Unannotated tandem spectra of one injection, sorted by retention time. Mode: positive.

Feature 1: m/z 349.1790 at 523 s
very strong (50-100%): 349.184. medium (5-20%): 347.294 / 314.792 / 303.833. weak (0-5%): 347.341 / 303.976 / 170.794 / 85.100.

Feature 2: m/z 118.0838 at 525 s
very strong (50-100%): 118.084. strong (20-50%): 118.146. weak (0-5%): 118.567.

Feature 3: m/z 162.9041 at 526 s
very strong (50-100%): 162.904 / 122.073. strong (20-50%): 145.954.

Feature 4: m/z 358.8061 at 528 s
very strong (50-100%): 357.263 / 357.221 / 311.192 / 208.906 / 191.900 / 190.898 / 141.144.

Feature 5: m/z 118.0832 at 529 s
very strong (50-100%): 118.084. weak (0-5%): 118.141.

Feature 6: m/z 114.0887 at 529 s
very strong (50-100%): 114.089. medium (5-20%): 113.071.

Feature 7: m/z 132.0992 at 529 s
very strong (50-100%): 132.102 / 86.088. strong (20-50%): 115.964 / 112.023 / 111.015.

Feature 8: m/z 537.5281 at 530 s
very strong (50-100%): 537.534 / 282.276. strong (20-50%): 299.307. medium (5-20%): 499.269 / 491.324 / 338.868 / 283.280 / 281.298 / 253.038 / 204.886.

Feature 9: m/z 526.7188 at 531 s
very strong (50-100%): 190.900. strong (20-50%): 191.900. medium (5-20%): 524.481 / 508.448 / 501.247 / 462.745 / 210.905 / 208.907 / 188.983 / 162.900.

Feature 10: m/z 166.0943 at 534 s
very strong (50-100%): 166.097. strong (20-50%): 125.081. medium (5-20%): 124.083 / 83.060. weak (0-5%): 126.012.

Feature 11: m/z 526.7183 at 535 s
very strong (50-100%): 190.898. strong (20-50%): 344.809 / 208.916 / 188.082 / 173.118 / 171.014 / 158.949 / 107.967 / 80.953. medium (5-20%): 432.365.

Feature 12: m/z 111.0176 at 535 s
very strong (50-100%): 109.017. strong (20-50%): 87.999.

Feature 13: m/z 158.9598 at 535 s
very strong (50-100%): 90.976. strong (20-50%): 142.085.

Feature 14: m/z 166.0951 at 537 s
very strong (50-100%): 166.099. medium (5-20%): 84.040.

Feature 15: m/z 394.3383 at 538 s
very strong (50-100%): 323.262 / 322.249. medium (5-20%): 367.198 / 347.904 / 336.270 / 252.161 / 251.154 / 203.789 / 184.894 / 124.051.

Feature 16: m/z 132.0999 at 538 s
very strong (50-100%): 132.102. strong (20-50%): 99.948 / 86.098. medium (5-20%): 91.963.

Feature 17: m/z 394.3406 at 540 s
very strong (50-100%): 394.345. strong (20-50%): 322.243 / 183.977 / 158.965. medium (5-20%): 379.327 / 190.897 / 141.127.

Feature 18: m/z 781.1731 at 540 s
very strong (50-100%): 781.184. medium (5-20%): 779.499 / 737.514 / 372.740 / 372.094 / 358.061 / 297.076 / 286.015 / 284.807 / 117.102.

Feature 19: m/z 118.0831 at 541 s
very strong (50-100%): 118.084. medium (5-20%): 118.124 / 117.109.

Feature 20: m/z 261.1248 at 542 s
very strong (50-100%): 255.901 / 221.904 / 218.165 / 184.885 / 157.973.

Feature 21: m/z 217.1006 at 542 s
very strong (50-100%): 217.103. medium (5-20%): 176.092 / 148.928 / 80.947.

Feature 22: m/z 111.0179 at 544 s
very strong (50-100%): 98.967 / 97.006.

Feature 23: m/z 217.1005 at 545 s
very strong (50-100%): 217.103. medium (5-20%): 198.149.

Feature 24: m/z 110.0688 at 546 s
very strong (50-100%): 110.071. strong (20-50%): 108.523 / 99.511. medium (5-20%): 100.507.

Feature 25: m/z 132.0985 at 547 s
very strong (50-100%): 132.100 / 110.015 / 86.096. strong (20-50%): 119.022 / 111.019 / 109.015 / 92.004. medium (5-20%): 128.958 / 116.970 / 84.943.

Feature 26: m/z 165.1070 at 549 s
very strong (50-100%): 165.109. strong (20-50%): 148.082. medium (5-20%): 125.081 / 124.086. weak (0-5%): 123.150.

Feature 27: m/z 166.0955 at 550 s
very strong (50-100%): 166.095 / 124.087. medium (5-20%): 125.085 / 97.075.

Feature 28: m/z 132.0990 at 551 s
very strong (50-100%): 108.517 / 100.508 / 86.096. strong (20-50%): 118.973.

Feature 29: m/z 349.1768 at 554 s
very strong (50-100%): 315.188 / 309.085 / 286.811 / 278.965 / 180.093 / 119.953. strong (20-50%): 347.176.

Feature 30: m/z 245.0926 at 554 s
very strong (50-100%): 245.096. strong (20-50%): 228.073 / 226.956 / 107.965 / 90.978. medium (5-20%): 217.121 / 204.155 / 124.089.

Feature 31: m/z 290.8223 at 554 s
very strong (50-100%): 289.125. strong (20-50%): 246.903. medium (5-20%): 225.131 / 123.050.

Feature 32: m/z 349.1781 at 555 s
very strong (50-100%): 349.181. medium (5-20%): 347.148 / 332.974 / 284.819 / 233.065 / 180.870. weak (0-5%): 291.133.

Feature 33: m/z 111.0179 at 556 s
very strong (50-100%): 109.517 / 108.517.

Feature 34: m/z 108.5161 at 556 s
very strong (50-100%): 99.511.

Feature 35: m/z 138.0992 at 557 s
very strong (50-100%): 80.951.

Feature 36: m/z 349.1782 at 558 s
very strong (50-100%): 347.192 / 321.840 / 315.032 / 236.035 / 234.991 / 180.873 / 162.902. strong (20-50%): 191.898. medium (5-20%): 241.008.

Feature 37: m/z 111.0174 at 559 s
very strong (50-100%): 100.013 / 78.999. medium (5-20%): 88.059.

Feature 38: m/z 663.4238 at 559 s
very strong (50-100%): 589.356 / 383.369. strong (20-50%): 661.459 / 660.968 / 461.265 / 384.370 / 349.263 / 248.244 / 203.173 / 107.084.

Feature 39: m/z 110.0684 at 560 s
very strong (50-100%): 110.072. strong (20-50%): 109.074.

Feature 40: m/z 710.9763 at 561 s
very strong (50-100%): 710.986. strong (20-50%): 311.274 / 292.219 / 173.199 / 173.152 / 151.154 / 117.092 / 107.084 / 101.119 / 97.106.

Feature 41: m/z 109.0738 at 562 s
very strong (50-100%): 109.076. medium (5-20%): 99.512.

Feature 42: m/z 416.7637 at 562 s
very strong (50-100%): 80.948. strong (20-50%): 415.258 / 400.236 / 372.323 / 360.983 / 190.901 / 107.965 / 101.056 / 90.980. medium (5-20%): 371.242.

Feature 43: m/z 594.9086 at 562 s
very strong (50-100%): 384.366 / 383.368. strong (20-50%): 147.113. medium (5-20%): 594.914 / 513.201 / 310.303 / 265.263 / 190.906 / 161.128 / 133.083.

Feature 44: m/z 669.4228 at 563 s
very strong (50-100%): 669.432. medium (5-20%): 667.470 / 666.955 / 133.033 / 97.106 / 83.085. weak (0-5%): 596.281 / 311.296 / 241.186 / 179.175.

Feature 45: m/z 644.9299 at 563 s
very strong (50-100%): 643.419 / 395.372 / 259.112 / 175.143 / 97.100. strong (20-50%): 631.431 / 512.254 / 400.140 / 395.323 / 318.943.

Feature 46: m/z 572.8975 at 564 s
very strong (50-100%): 487.806 / 406.195 / 384.362 / 383.363 / 342.775 / 188.153 / 180.181 / 176.150 / 147.113 / 133.085.

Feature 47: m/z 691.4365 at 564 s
very strong (50-100%): 255.208 / 190.903. strong (20-50%): 689.700 / 689.477 / 688.980 / 395.372 / 303.200 / 294.933 / 285.810 / 274.848.

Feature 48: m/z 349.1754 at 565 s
very strong (50-100%): 347.267 / 293.145. strong (20-50%): 332.967 / 315.179 / 211.091.

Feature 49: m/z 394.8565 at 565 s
very strong (50-100%): 393.208 / 158.960. strong (20-50%): 367.193 / 226.952. medium (5-20%): 393.296 / 393.258 / 354.966 / 347.857 / 176.147 / 82.945.

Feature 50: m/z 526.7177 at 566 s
very strong (50-100%): 190.900. medium (5-20%): 358.836 / 290.101 / 208.909 / 192.908 / 192.894 / 163.081 / 158.964 / 147.117 / 105.072.

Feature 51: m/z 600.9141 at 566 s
very strong (50-100%): 600.918 / 396.368 / 255.205 / 226.949 / 177.104 / 158.962 / 139.145 / 83.083. strong (20-50%): 395.370 / 247.237.

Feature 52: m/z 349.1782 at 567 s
very strong (50-100%): 347.197 / 328.881 / 211.989 / 162.904. strong (20-50%): 334.159 / 222.983 / 182.980 / 154.069 / 151.081. medium (5-20%): 251.194.

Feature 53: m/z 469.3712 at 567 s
very strong (50-100%): 469.373. medium (5-20%): 449.822 / 424.739 / 306.896 / 299.117 / 284.815 / 254.853 / 216.928 / 96.089 / 80.948.

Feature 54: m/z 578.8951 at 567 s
very strong (50-100%): 83.084. strong (20-50%): 561.548 / 395.344 / 370.878 / 342.357 / 255.213 / 176.974 / 145.983 / 109.100 / 107.967.

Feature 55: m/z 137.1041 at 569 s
very strong (50-100%): 137.107. strong (20-50%): 137.074 / 136.122 / 136.073.

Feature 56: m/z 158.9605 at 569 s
very strong (50-100%): 90.976. medium (5-20%): 136.963.

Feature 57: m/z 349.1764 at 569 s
very strong (50-100%): 284.814 / 208.036 / 191.894.

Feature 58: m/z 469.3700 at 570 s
very strong (50-100%): 452.708 / 344.804 / 337.019 / 327.096 / 303.113 / 285.792 / 284.912 / 272.952 / 254.962. strong (20-50%): 82.092.

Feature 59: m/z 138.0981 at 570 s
very strong (50-100%): 138.100. strong (20-50%): 122.071 / 80.930.

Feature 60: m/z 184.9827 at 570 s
very strong (50-100%): 161.966. strong (20-50%): 181.986 / 179.987 / 141.002. medium (5-20%): 160.996 / 143.960 / 134.960 / 132.969 / 127.051 / 115.961.

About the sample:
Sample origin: Homo sapiens
Acquired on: maXis
Preparation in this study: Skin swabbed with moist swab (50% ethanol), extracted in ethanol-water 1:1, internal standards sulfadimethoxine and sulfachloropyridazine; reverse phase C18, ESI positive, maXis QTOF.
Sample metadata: material: facial skin swab; extract: ethanol-water 1:1; method: C18 reverse phase, ESI positive, maXis; clinical group: healthy
Project: Shiseido skin samples
Keywords: skin, beauty products
